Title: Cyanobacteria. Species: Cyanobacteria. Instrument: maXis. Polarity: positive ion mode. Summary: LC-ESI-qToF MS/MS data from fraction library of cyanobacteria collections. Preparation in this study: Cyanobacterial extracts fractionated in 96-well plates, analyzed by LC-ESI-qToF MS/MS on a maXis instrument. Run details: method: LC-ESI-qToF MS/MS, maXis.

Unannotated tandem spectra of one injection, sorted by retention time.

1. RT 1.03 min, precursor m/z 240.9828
119.0031:7 134.9528:9 135.9210:8 147.9984:6 162.9185:10 162.9696:100 163.9720:8 164.9639:7 168.8942:11 173.9469:8 180.9819:31 182.9798:7 185.9818:9 198.9916:8 200.9421:6 202.9078:8 202.9786:7 221.9326:8 235.9741:8 240.9863:5

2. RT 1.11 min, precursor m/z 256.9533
102.9275:8 118.9372:9 133.9114:11 134.8481:7 134.9566:25 135.8949:7 136.9014:7 152.9526:7 152.9719:14 162.9637:9 174.9059:8 176.9473:8 178.9440:100 183.9107:9 186.9707:11 194.9437:8 196.9557:23 197.9740:9 198.9250:10 198.9537:9 203.9265:9 213.9201:13 215.9832:9 236.8951:9 236.9341:7 236.9595:11 240.9190:9 255.1011:9

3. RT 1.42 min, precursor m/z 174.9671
97.9551:7 97.9916:18 99.9876:8 106.9996:42 107.9944:6 108.9915:7 116.0050:100 116.9273:9 117.0017:12 117.9973:6 122.9482:7 125.0144:8 125.9668:7 135.9392:7 137.0004:84 138.9516:10 139.0003:8 140.1531:8 144.9724:8 146.0066:51 146.1226:7 155.0116:7 156.9622:39 157.1076:7 158.0022:13 158.9683:11 173.1679:7 174.9698:32

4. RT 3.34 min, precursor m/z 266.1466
94.0802:29 145.0948:26 149.0169:32 155.0266:32 155.0712:28 156.0021:26 164.1606:31 166.9990:27 167.1043:30 176.9947:26 181.0884:100 184.9709:29 194.0973:56 195.0996:39 198.0899:30 200.0630:28 200.0827:25 201.0710:30 204.0749:28 205.0941:28 210.0890:28 213.0425:37 237.1134:30 244.9184:30 246.1895:35 247.1119:32 248.1407:50 251.1215:53

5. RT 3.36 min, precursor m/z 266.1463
105.0711:28 128.9647:27 136.9877:28 150.0706:44 156.0341:29 159.0419:32 165.0336:35 180.0286:38 181.0874:100 182.1009:30 193.0865:34 194.0931:73 196.1157:33 211.0102:28 211.0597:43 221.0499:35 221.1159:29 229.1195:32 237.0762:29 241.0059:29 241.0732:37 243.0526:29 243.0837:28 248.1086:30 248.1420:47 249.1097:29 264.1315:66 264.1905:29

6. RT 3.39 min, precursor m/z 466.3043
135.1167:11 137.0951:19 158.0794:38 175.0432:13 180.1678:11 209.1349:16 211.1500:14 212.1283:12 221.0088:13 224.1341:11 227.1416:20 278.2182:14 337.2508:47 338.2526:19 346.0810:12 363.0992:12 369.1660:12 375.1598:11 387.1407:14 387.1706:18 412.2851:100 412.3943:13 413.2831:46 420.6524:14 430.2954:40 431.2988:35 448.3000:24 449.3130:18

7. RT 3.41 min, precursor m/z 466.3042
137.0673:7 169.1013:7 171.1169:10 172.1169:7 185.1340:7 187.1238:8 189.1284:11 201.1598:7 209.1350:11 230.9841:7 235.1439:7 248.9972:7 253.7369:7 260.1046:7 284.1660:7 319.2442:9 337.2524:24 338.2556:11 408.4511:8 412.2859:100 413.2901:62 414.2869:17 430.2967:67 431.2979:32 432.2901:11 448.3050:19 450.3095:11 466.3102:17

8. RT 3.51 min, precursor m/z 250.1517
103.0005:15 105.0712:23 115.9652:12 137.0112:14 143.0855:13 153.0208:12 167.0882:13 170.0548:15 171.0919:15 175.0774:12 176.0602:12 181.1227:13 182.0970:18 182.1286:12 187.1115:13 189.1274:14 194.0910:25 207.0741:16 207.1025:55 208.1097:26 209.0550:13 211.0629:13 220.1165:13 221.1138:19 227.1461:13 235.1253:13 239.0849:14 248.1415:100

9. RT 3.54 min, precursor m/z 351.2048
61.0789:35 118.0772:35 135.9786:35 136.0715:31 143.0851:33 149.1333:38 159.0912:38 165.1001:32 183.0833:55 189.0520:31 193.0478:31 198.0185:32 201.1678:34 212.0817:31 215.0602:32 217.1610:51 219.1041:31 219.1247:32 223.0608:34 233.1162:35 258.1432:37 264.0705:36 269.0978:33 287.1998:34 332.1026:31 333.2071:36 349.1363:37 349.1949:100

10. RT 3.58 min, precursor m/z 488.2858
146.0745:44 175.0299:36 182.9783:40 185.0871:41 192.1254:44 195.1053:34 209.0837:39 230.0499:37 233.1091:36 251.0518:36 251.1054:43 255.0806:36 257.0667:38 272.2086:43 275.0136:36 276.1899:42 291.1395:39 301.0370:41 307.1316:40 310.9068:53 353.0992:35 353.1478:39 409.1506:41 413.2686:47 414.2998:41 422.9944:39 424.2561:38 470.2840:100

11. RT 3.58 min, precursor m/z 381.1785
125.0217:39 137.0965:26 149.1018:26 156.1411:30 191.1115:26 191.1335:26 193.0838:41 203.0866:31 207.0970:59 221.1624:27 233.1668:27 246.1157:28 249.1071:36 251.1261:53 267.1249:30 285.0754:28 293.0683:27 324.1350:28 329.1639:27 333.1319:29 335.1480:40 345.1664:29 347.1858:42 348.1932:35 361.1559:29 361.2432:26 379.1747:100 379.2033:40

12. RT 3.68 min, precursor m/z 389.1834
119.0870:13 121.0221:11 151.0356:19 157.0620:12 157.0973:14 163.0740:11 175.0721:24 191.0664:100 199.0701:22 205.0852:17 229.0794:23 230.0947:12 231.0987:50 243.0925:13 245.1143:64 246.1558:12 247.1204:12 259.1254:11 284.1614:11 285.1463:43 287.1624:19 293.2107:13 303.1172:36 304.1260:14 317.2141:12 343.1513:59 344.1535:16 387.1951:12

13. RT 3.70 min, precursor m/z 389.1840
138.0963:8 151.0375:13 159.0367:10 175.0730:12 179.0627:9 186.0601:12 187.0700:14 189.0558:9 189.0844:9 190.0993:10 191.0674:100 192.0711:18 199.0725:10 205.0837:17 229.0810:9 231.0979:63 232.1009:13 245.1129:71 262.1112:8 285.1440:33 287.1618:10 288.1648:8 289.1116:8 303.1189:9 325.1364:14 343.1510:74 355.1864:12 389.1889:33

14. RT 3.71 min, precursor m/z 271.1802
105.0281:56 113.0931:52 116.0640:52 117.0679:100 120.0905:63 130.0767:54 133.0982:83 135.0781:60 145.0995:62 147.0791:56 161.1369:60 169.1036:53 171.1196:85 175.1112:55 183.1136:59 187.1114:62 189.0913:53 189.1290:53 195.1122:76 196.1238:52 197.0914:79 199.1112:98 213.0748:60 228.2027:66 230.1099:63 254.1990:52 255.1687:87 269.1725:51

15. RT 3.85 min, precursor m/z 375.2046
119.0494:11 152.0435:10 185.1023:10 189.0846:11 191.0680:96 192.0734:10 193.0811:29 205.1179:10 228.1131:11 229.1188:9 231.1335:20 235.1310:10 245.1117:13 246.1221:100 247.1252:26 248.1380:11 263.1241:14 263.1593:11 271.1646:12 272.1733:13 278.1060:11 287.1238:88 288.1294:17 290.1875:16 331.2182:10 357.2025:38 358.2093:19 373.1967:21

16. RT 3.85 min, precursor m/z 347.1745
93.0712:32 117.0699:25 133.1040:30 135.0773:22 137.0935:28 147.0787:36 159.1123:31 163.1089:25 165.0541:24 188.0776:23 203.1038:25 204.0885:27 207.0983:78 218.0932:24 220.1053:39 231.1774:28 247.1349:22 259.0931:37 260.1404:29 261.1098:34 262.1091:27 292.1252:21 301.1419:100 302.1497:37 303.1574:28 331.1947:30 332.1915:28 345.1667:31

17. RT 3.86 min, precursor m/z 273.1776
92.0562:10 103.0549:10 103.9398:12 105.0709:13 117.0673:17 119.0482:10 119.0863:27 127.0753:11 130.0792:11 133.0677:11 147.0845:21 151.0060:11 159.1182:18 163.1190:11 185.1324:20 187.1115:17 188.1568:10 193.1263:11 199.0281:10 210.1557:10 213.1575:11 215.1812:15 237.1612:12 255.1333:13 257.1067:11 257.1913:18 271.1105:12 271.1866:100

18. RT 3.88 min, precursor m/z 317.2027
117.0707:32 119.0860:30 125.0572:23 129.0696:31 147.1203:26 151.0743:30 151.1125:29 155.0824:27 157.1010:34 159.0788:26 183.1201:42 185.0978:29 187.1114:25 187.1452:32 191.1426:24 197.1299:27 199.1447:28 201.1649:54 203.1072:31 215.1408:23 257.1880:23 271.2060:24 281.1881:32 298.1910:24 299.2005:100 300.2053:30 301.2121:57 315.1963:52

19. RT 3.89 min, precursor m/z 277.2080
93.0706:50 95.0507:52 107.0532:54 107.0841:73 115.0751:69 116.9918:58 129.0759:57 130.0746:55 132.0959:50 133.1012:75 135.1196:83 143.0924:73 145.0970:81 147.1170:54 149.1259:50 161.0992:75 163.1467:60 175.1500:50 179.0791:51 183.1190:65 187.1142:100 203.1467:57 205.2135:72 215.1755:50 221.1438:53 235.1686:52 252.1355:100 275.1981:90

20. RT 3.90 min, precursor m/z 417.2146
119.0844:100 151.0358:34 179.0682:86 199.0719:20 205.0868:18 218.1243:19 219.0982:82 221.1261:27 233.1183:19 234.1205:28 245.1187:56 259.1285:46 271.1273:19 273.1499:32 285.1445:82 287.1290:19 313.1416:51 313.1760:29 329.1358:19 331.1524:58 353.1704:43 369.1654:18 371.1831:77 372.1833:22 373.1927:26 383.2234:34 399.2157:24 415.2146:19

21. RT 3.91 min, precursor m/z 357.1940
100.1141:64 109.1038:61 122.0705:69 123.0754:64 131.0819:68 135.0773:58 139.1124:60 143.0282:62 143.1187:65 145.0611:58 166.9981:58 173.0972:61 179.1059:61 181.0590:64 189.0944:68 189.1273:65 195.1182:65 197.0898:64 201.0437:100 227.1160:71 236.1731:58 261.1613:68 268.1421:75 297.2262:64 302.0427:58 303.1333:76 355.1912:70 355.2523:75

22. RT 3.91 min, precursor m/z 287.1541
93.0558:60 95.0478:56 119.0851:73 129.0678:53 133.0631:60 136.9692:60 139.0736:68 155.1132:53 169.0181:60 171.0789:55 173.0946:67 179.1085:75 182.9595:74 199.1096:53 227.1220:53 227.1819:59 231.0745:52 240.2064:53 244.2706:62 251.2018:100 252.2011:53 253.1724:88 267.0904:75 267.1945:55 271.1727:71 285.0821:57 285.1418:88 285.2075:73

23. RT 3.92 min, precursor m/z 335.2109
107.0456:17 117.0688:17 129.0712:23 131.0867:25 135.0788:25 135.1175:19 142.0753:18 145.0626:18 155.0834:26 159.1147:22 162.1018:22 165.0898:18 183.1184:25 187.1475:27 191.1400:19 193.1230:19 199.1096:26 203.1771:22 217.1581:18 219.1332:38 258.2743:21 273.1848:17 299.2011:33 301.2120:22 317.2112:49 319.2253:30 333.1623:17 333.2028:100

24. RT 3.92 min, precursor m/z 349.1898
107.0862:22 121.0663:28 131.0942:20 145.1018:25 157.1001:22 165.0515:23 165.0920:26 177.1216:24 179.0659:25 183.0267:22 189.0880:23 195.0963:25 205.0819:35 205.1109:25 206.1242:22 207.0996:39 211.0944:33 233.1101:25 235.1297:34 261.1092:33 261.1869:23 263.1249:28 273.1821:40 291.1567:19 299.1948:38 331.1848:24 332.1945:27 347.1813:100

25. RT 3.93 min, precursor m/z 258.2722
107.0635:74 109.0975:68 117.0651:60 131.0845:77 137.0623:94 139.9764:63 141.0673:76 144.0417:65 147.1034:98 148.0392:76 151.1160:69 155.1088:81 156.9579:58 157.0149:56 165.1232:85 169.1009:100 184.1081:66 188.1213:65 195.1358:85 197.0841:65 214.0544:61 214.1272:85 217.1991:58 223.1143:81 231.1319:60 240.0613:65 241.1512:63 256.2663:69

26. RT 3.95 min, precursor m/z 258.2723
97.1019:79 111.0393:70 115.0536:70 141.0686:70 143.0709:56 145.9733:78 149.0967:75 155.1030:84 157.0974:68 162.0529:81 166.0090:87 170.9901:81 178.9964:56 182.0745:70 199.0615:65 205.0946:100 217.0786:62 240.2684:62 241.1354:87 243.1361:68 256.2628:68 256.3048:68

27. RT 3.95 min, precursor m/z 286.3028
84.1006:60 97.0960:57 105.0730:60 107.0840:57 127.1492:61 130.0744:52 136.0898:55 151.1133:56 166.9798:64 173.0996:58 179.1429:55 185.0489:64 185.1409:61 194.0805:79 215.1796:58 219.0861:100 230.2247:57 233.0874:52 238.0269:57 248.2525:58 251.2060:53 259.1320:69 262.0493:62 267.2266:64 269.1072:55 270.1596:64 271.2141:83 284.2939:57

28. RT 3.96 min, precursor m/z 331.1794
105.0668:89 109.1015:47 121.0609:50 131.0881:47 133.0987:50 137.1046:52 151.1115:96 155.0063:58 156.1533:46 160.1229:47 167.0681:68 167.1445:45 169.1025:86 185.1328:46 187.0715:50 193.1249:84 205.0853:48 206.0895:45 211.1317:64 261.1479:52 279.2325:48 284.2187:51 291.2070:46 296.2281:50 305.2156:57 315.1963:100 329.1692:72 329.2505:69

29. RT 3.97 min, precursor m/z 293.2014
99.0811:29 111.0484:23 125.1106:22 131.0844:37 135.1128:24 147.1165:25 153.8711:23 159.1197:25 161.1315:43 162.8064:24 165.1233:22 167.0906:30 179.0697:58 185.1438:22 207.0967:50 211.0625:30 213.0566:23 223.1201:24 237.1711:22 253.1152:24 253.2197:32 255.1808:34 268.1744:28 273.1862:39 277.1862:25 277.2178:53 291.1492:37 291.1931:100

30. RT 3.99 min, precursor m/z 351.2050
105.0691:10 115.0368:10 119.0839:10 127.0664:10 133.0995:10 153.0527:13 166.0982:17 177.0915:11 179.1017:18 191.1052:11 193.0803:16 194.0892:16 195.0992:100 196.1040:14 207.0970:15 217.1553:11 221.1142:17 222.1238:18 233.1097:10 250.2186:14 251.1244:60 263.1240:19 308.2210:13 309.1738:15 331.1978:13 349.1964:27 349.2357:23 349.3076:14

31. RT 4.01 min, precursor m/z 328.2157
95.0853:58 97.1041:56 107.0883:55 111.0836:48 129.0624:48 139.1160:54 143.0869:61 147.1201:54 155.1088:82 161.1348:54 167.0393:48 171.1467:60 173.1156:60 180.1116:49 195.0943:49 198.1587:61 223.1718:55 228.2005:62 275.1974:54 286.3116:100 291.1632:64 293.2147:52 295.1970:69 307.1617:51 309.1721:62 309.2305:51 320.6650:54 325.1608:74

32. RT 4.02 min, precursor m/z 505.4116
123.0817:46 131.0834:43 133.1041:100 145.0967:47 157.0998:48 159.1155:44 161.1343:46 167.1045:50 173.1256:51 174.1406:62 189.1378:44 203.1739:46 209.1523:45 213.1376:48 221.1886:70 260.9002:44 287.1953:47 291.0811:55 303.3059:48 306.1261:62 317.2446:46 319.2330:51 330.1353:44 340.2397:59 360.2138:60 363.3408:46 364.3393:51 459.2201:49

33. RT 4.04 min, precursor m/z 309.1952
107.0840:14 109.1036:17 121.0623:32 137.0940:18 149.0935:70 150.0932:15 155.1081:16 166.0961:36 167.1023:18 169.1180:16 179.0641:18 194.1270:15 207.0990:45 212.1568:14 221.1115:16 233.1863:15 235.1307:100 250.2090:13 251.2026:14 266.2080:20 268.2268:36 275.1972:30 289.2438:15 291.1937:23 292.1929:21 292.2282:14 293.2130:18 307.2916:16

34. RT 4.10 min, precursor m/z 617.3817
133.0898:4 149.1246:4 204.1541:3 205.1622:4 206.1744:5 207.1459:10 208.1512:5 229.1299:4 235.1840:7 245.1680:6 247.1852:18 257.1684:4 287.2262:9 291.2586:4 307.2522:4 309.2730:46 310.2730:9 313.2462:7 315.2634:14 316.2690:6 328.2982:44 329.2442:6 329.3000:14 331.2590:50 332.2613:9 333.2772:100 334.2811:25 335.2906:4

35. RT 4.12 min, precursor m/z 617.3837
149.1604:7 173.1300:4 205.1736:4 205.2112:4 206.2165:11 207.1911:19 217.1751:8 229.1827:23 235.2327:5 245.2253:5 247.2406:31 287.2882:10 291.3221:6 307.3282:4 309.3417:61 310.3445:9 313.3136:9 315.3323:26 316.3358:5 328.3704:47 329.3146:7 329.3735:15 330.3533:5 331.3326:100 332.3371:21 333.3520:85 334.3580:17 335.3614:4

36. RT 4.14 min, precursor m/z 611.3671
181.1340:12 193.1415:14 199.1522:12 201.1716:11 211.1580:37 213.1726:12 229.1762:51 230.1799:12 239.2042:10 245.1743:14 247.1960:60 291.3252:19 307.2966:49 309.3438:11 323.3005:12 324.3015:11 325.3142:100 326.3180:22 328.3696:97 329.3804:18 339.3673:20 341.3176:13 341.3569:16 343.3339:40 344.3354:13 361.3550:14 383.3431:11 479.4923:23

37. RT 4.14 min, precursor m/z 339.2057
95.1311:5 105.1141:9 143.1519:7 145.1693:5 147.1501:6 149.1618:31 154.1552:7 171.1998:6 179.1498:12 193.1703:5 207.1919:100 208.1942:8 211.1572:8 211.2536:8 221.2497:6 229.2388:6 251.3094:5 260.2816:6 265.3291:5 275.3250:5 277.3358:8 291.3210:24 292.3275:7 306.1656:8 321.3507:5 327.3173:5 336.4075:6 337.3862:42

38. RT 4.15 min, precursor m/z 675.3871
104.0298:12 155.1752:13 159.1810:12 179.1835:15 194.2238:13 195.1510:12 195.1894:37 196.1925:18 217.1771:55 229.1850:18 262.2510:13 307.2949:25 315.3372:12 333.3507:24 335.3307:18 363.3775:18 367.3727:100 368.3767:17 370.3801:12 389.3626:53 390.3787:16 390.4366:32 391.4200:23 393.3923:20 403.4268:13 407.3605:15 407.4612:16 409.4364:18

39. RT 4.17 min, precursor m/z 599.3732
149.1281:12 163.0998:6 177.1608:7 179.1105:9 189.2026:6 201.1340:7 207.1459:67 208.1518:15 243.2439:8 249.2569:7 291.2575:71 292.2600:13 292.2879:9 293.2636:7 309.2728:92 310.2765:100 311.2806:51 313.2456:89 314.2497:28 315.2654:30 316.2745:7 317.2766:15 328.3006:17 333.2774:27 335.2601:24 381.2287:6 430.3015:7 597.5938:9

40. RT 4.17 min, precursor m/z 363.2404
127.1128:26 135.1470:29 153.0880:29 157.1354:28 169.0587:30 169.1622:28 181.1097:28 195.1427:87 195.1742:36 199.1094:27 205.1286:30 207.0747:27 207.1434:33 211.1101:66 220.2303:27 261.2071:28 279.0481:28 284.1065:29 303.2638:32 317.2822:27 318.2766:34 327.3048:51 329.3210:29 331.2455:28 342.2260:28 345.2443:26 361.2294:34 361.3145:100

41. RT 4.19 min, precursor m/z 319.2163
145.1017:7 155.1080:9 159.1221:5 162.9726:5 167.0854:5 171.0787:5 179.1483:5 181.1546:5 189.1626:5 201.0448:8 233.1453:5 236.1484:5 239.9779:6 242.2820:13 253.1056:5 262.1300:6 262.2009:5 275.2065:5 281.1935:5 282.1155:5 297.1436:5 301.2138:100 302.2141:22 303.2304:5 307.1696:5 317.0711:5 317.1149:5 317.2078:50

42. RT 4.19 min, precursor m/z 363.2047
107.0511:23 125.0594:22 135.0752:20 135.1165:20 151.1134:19 167.0134:19 173.0263:18 179.0151:19 179.0844:19 195.0970:20 196.9918:24 205.1621:19 206.1125:23 207.0974:45 209.1583:20 221.1178:20 239.0723:21 251.1241:18 296.2488:21 307.0650:20 307.2673:19 317.2048:65 319.2239:34 329.2442:21 335.2176:87 336.2225:31 343.1875:19 361.2342:100

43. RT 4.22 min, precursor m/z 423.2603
161.0559:21 161.1292:15 162.0621:12 166.1166:12 166.9693:12 175.1095:11 179.0673:80 189.0829:15 191.1329:11 193.1193:11 231.1434:14 235.1311:37 273.1844:17 275.1230:16 277.2188:10 289.1857:10 291.1896:73 292.1960:15 293.1361:100 294.1388:28 339.1889:12 358.2030:15 381.1520:14 389.2627:14 397.1869:12 421.1900:10 421.2554:18 421.3331:10

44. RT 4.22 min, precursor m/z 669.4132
204.1879:8 207.0982:12 208.1058:16 228.1086:11 229.0825:26 243.1048:9 257.1148:13 269.1138:17 273.1301:8 285.1183:8 317.2069:12 336.2434:11 338.1867:9 339.1905:33 340.1953:13 355.1990:9 357.2002:100 358.2035:39 359.2145:32 360.2294:15 361.2348:10 363.2192:11 373.2535:9 403.2247:8 407.3157:8 527.2482:9 667.5022:9 669.4179:20

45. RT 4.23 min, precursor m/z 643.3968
135.0733:5 153.0929:3 195.0961:7 201.0544:3 206.1252:4 207.0976:13 207.1364:5 246.1170:3 247.1281:36 313.2336:3 317.2066:14 318.2114:4 318.2327:7 322.0769:4 331.1849:10 332.1893:4 333.2011:10 335.2183:100 336.2202:8 339.1929:4 345.1976:3 349.1951:16 350.2005:8 351.1812:5 357.2020:4 367.1521:4 368.1749:3 369.2000:4

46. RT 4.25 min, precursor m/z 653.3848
122.9870:6 155.0957:6 161.0992:6 171.0378:7 185.0111:6 186.0573:6 190.0947:7 197.0466:6 229.0800:9 257.0491:5 279.2312:8 317.2108:5 319.1859:28 335.2198:6 339.1885:19 341.1694:100 342.1747:24 343.2211:17 349.1991:14 354.1731:6 357.1425:15 357.2024:37 358.2057:10 359.2206:19 359.2775:9 360.2168:6 361.1961:6 651.3977:10

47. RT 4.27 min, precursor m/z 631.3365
175.0246:4 193.0827:5 219.0995:8 220.1141:4 225.0808:6 247.1281:14 263.0605:5 281.0645:5 317.1432:7 317.2104:13 318.2121:5 319.1877:100 320.1904:28 321.1949:7 321.2380:23 333.2063:7 335.1576:23 335.2193:50 336.1618:5 336.2249:11 337.1615:6 337.2291:23 339.1895:5 351.1828:5 353.1657:31 354.1651:4 371.1762:5 629.3782:4

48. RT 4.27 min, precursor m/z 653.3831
179.1405:13 185.0410:17 207.0939:20 211.0048:22 228.1098:21 231.1021:16 319.1892:90 320.1864:16 334.1553:26 335.1686:23 335.2157:17 337.1725:16 337.2104:36 338.2379:21 339.1932:39 341.1704:100 342.1687:27 343.2245:38 347.1848:17 349.1987:16 351.1242:15 353.1325:18 353.1752:41 357.1973:44 359.2176:56 360.2211:17 361.2397:15 615.4235:28

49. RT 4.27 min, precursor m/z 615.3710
164.0804:2 219.0988:8 317.2084:15 318.2102:4 319.1881:100 320.1913:17 321.1948:2 321.2397:22 322.2430:3

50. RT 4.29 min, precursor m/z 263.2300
91.0487:22 93.0688:24 99.0811:23 107.0819:21 120.9974:25 122.1012:24 133.0969:39 137.1323:32 138.1292:22 148.1165:23 149.1351:93 150.1314:25 151.1110:22 151.1458:25 161.1309:37 163.1505:38 164.1551:28 165.1256:26 175.1492:29 179.1773:47 189.1599:25 195.1774:24 210.1237:26 245.2262:100 246.1154:26 246.2273:42 261.1831:29 261.2349:26

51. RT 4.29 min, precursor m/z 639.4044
145.1017:10 149.0911:18 223.1298:9 235.1314:19 241.0792:12 275.1123:9 317.2060:10 319.1971:9 320.2001:9 321.1956:13 321.2386:97 322.2425:92 323.1537:9 323.2227:12 323.2458:10 337.2360:100 338.2377:87 339.1863:22 339.2370:9 341.1702:81 341.2419:10 342.1692:25 343.2220:98 344.2248:27 345.1935:17 349.1966:10 350.1950:11 639.4094:16
